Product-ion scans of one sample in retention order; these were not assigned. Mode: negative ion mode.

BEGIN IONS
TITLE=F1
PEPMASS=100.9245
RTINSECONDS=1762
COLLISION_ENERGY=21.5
57.033 4
70.996 7
71.000 11
80.909 3
100.924 100
END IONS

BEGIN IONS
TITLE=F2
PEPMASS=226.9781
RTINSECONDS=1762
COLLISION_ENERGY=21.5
68.994 7
112.984 100
END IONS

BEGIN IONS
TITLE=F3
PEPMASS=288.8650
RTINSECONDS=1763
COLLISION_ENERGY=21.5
162.887 10
256.875 100
288.865 4
END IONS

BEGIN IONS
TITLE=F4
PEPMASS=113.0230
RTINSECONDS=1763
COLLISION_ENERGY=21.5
68.994 100
END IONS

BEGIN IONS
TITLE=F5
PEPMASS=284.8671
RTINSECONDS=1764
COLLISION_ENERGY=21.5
112.984 10
158.889 8
252.877 100
284.867 4
END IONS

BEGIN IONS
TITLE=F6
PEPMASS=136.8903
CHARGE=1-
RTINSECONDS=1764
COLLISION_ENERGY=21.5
93.033 7
93.044 6
136.891 100
END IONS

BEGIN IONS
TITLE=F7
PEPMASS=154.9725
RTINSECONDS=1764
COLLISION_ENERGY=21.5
58.990 11
60.986 27
68.994 18
112.984 100
END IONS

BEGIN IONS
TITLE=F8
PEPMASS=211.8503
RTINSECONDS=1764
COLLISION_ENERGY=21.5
118.923 18
179.858 100
180.858 39
211.848 16
END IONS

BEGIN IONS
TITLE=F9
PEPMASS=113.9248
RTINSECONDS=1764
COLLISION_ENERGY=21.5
59.049 5
68.994 100
69.998 89
70.877 9
70.881 4
97.930 4
113.925 27
END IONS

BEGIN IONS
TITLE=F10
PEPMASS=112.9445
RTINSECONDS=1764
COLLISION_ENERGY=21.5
68.994 100
END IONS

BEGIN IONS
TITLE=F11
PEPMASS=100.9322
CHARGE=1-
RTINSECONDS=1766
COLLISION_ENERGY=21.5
99.924 29
100.924 47
100.932 100
100.945 56
END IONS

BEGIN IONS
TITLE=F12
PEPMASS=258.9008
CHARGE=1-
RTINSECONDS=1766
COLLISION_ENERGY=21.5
164.888 38
200.858 100
END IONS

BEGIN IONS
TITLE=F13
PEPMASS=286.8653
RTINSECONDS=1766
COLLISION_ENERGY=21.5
112.984 7
160.888 5
254.875 100
255.877 5
286.863 4
END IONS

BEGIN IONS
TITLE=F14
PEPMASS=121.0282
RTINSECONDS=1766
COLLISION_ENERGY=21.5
78.894 3
94.028 3
118.917 3
121.028 100
END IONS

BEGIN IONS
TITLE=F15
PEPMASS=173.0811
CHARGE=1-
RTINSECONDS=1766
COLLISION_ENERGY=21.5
61.987 6
70.916 9
70.920 26
78.953 5
111.080 56
112.984 14
129.055 5
129.878 14
156.923 6
173.081 100
END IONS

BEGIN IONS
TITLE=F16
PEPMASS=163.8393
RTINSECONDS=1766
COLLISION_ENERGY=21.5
147.097 5
163.839 100
END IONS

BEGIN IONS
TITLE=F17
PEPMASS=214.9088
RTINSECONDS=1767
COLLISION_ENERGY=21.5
120.921 9
182.859 100
214.910 20
END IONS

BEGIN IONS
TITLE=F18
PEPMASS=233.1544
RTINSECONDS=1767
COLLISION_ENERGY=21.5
83.049 2
106.998 2
112.984 8
138.999 23
188.942 6
192.140 2
200.939 4
201.940 5
233.154 100
END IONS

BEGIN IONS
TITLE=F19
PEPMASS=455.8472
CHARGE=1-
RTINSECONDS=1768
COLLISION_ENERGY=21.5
50.967 6
112.985 8
117.036 6
209.019 6
225.886 14
249.006 7
319.872 100
408.656 7
END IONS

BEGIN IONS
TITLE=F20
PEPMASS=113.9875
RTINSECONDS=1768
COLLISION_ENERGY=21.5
57.033 4
59.049 3
68.994 100
69.998 80
97.930 5
113.988 14
END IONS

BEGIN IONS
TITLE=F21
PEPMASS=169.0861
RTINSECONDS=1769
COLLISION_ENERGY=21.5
97.064 9
111.951 7
125.096 100
134.864 8
169.086 39
END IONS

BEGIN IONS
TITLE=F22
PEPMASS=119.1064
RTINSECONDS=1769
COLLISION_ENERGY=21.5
50.080 37
52.013 36
61.987 87
70.997 99
71.001 89
100.924 100
101.922 45
END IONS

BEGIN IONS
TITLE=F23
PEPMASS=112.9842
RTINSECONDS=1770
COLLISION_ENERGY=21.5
68.994 100
112.984 9
END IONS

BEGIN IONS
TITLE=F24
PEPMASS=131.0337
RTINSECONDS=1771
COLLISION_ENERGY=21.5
50.935 20
70.887 90
87.044 100
99.924 29
113.925 76
131.034 41
END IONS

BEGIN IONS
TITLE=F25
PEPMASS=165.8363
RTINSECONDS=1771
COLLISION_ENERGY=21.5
86.082 4
165.836 100
END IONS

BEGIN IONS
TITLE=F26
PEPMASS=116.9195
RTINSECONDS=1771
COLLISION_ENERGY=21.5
73.028 12
99.924 100
100.924 6
END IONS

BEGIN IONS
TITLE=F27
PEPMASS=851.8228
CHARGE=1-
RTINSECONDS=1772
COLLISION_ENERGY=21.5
104.949 2
146.971 2
175.066 2
213.984 2
223.892 2
405.832 2
407.836 2
807.838 3
851.822 100
END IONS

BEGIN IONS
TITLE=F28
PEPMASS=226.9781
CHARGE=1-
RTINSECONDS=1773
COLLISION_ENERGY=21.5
68.994 8
112.984 100
END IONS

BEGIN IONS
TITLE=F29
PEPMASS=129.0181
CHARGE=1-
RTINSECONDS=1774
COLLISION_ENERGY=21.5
61.987 18
70.282 100
83.741 15
85.028 37
END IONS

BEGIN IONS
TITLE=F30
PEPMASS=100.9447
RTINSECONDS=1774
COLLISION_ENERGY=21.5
61.042 3
100.945 100
END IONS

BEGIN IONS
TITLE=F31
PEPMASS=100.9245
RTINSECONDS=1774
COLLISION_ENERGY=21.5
57.033 3
91.009 3
100.924 100
END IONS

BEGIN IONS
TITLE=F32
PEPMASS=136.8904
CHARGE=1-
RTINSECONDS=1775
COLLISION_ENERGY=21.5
93.033 8
93.044 5
136.891 100
END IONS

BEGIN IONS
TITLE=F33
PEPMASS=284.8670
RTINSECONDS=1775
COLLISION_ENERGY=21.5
70.880 4
112.984 13
158.889 10
252.877 100
284.866 4
END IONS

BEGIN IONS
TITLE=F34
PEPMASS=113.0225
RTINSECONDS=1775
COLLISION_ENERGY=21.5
68.994 100
END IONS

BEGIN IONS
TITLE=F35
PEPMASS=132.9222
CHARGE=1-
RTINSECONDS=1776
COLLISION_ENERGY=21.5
100.932 6
115.919 100
116.919 4
132.922 20
END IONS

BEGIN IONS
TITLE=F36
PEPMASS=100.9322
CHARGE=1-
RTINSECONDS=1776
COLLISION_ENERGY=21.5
68.991 2
70.876 3
70.880 5
100.932 100
END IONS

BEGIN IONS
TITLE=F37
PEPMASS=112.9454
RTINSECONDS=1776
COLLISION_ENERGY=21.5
68.994 100
END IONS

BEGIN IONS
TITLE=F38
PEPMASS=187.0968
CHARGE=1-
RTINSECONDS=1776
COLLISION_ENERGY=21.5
60.916 3
99.924 4
111.948 3
125.096 43
142.897 8
143.897 13
158.892 11
159.893 15
187.097 100
END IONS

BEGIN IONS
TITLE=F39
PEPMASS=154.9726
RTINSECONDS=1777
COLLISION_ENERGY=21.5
58.990 12
60.986 25
68.994 15
112.984 100
END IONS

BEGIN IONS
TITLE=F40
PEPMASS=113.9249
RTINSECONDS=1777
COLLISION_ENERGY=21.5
57.033 3
59.049 7
68.994 100
69.998 86
70.999 11
97.930 3
113.925 26
END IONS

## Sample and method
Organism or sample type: Solanum lycopersicum
Instrument: Thermo Q Exactive Plus Orbitrap
Preparation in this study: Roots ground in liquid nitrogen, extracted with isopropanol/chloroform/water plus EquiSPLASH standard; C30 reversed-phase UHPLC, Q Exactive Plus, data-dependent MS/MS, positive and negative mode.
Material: roots
Strain: Moneymaker
Method: C30 reversed phase, negative mode
Treatment: hypoxia (48 h waterlogging)
Extract: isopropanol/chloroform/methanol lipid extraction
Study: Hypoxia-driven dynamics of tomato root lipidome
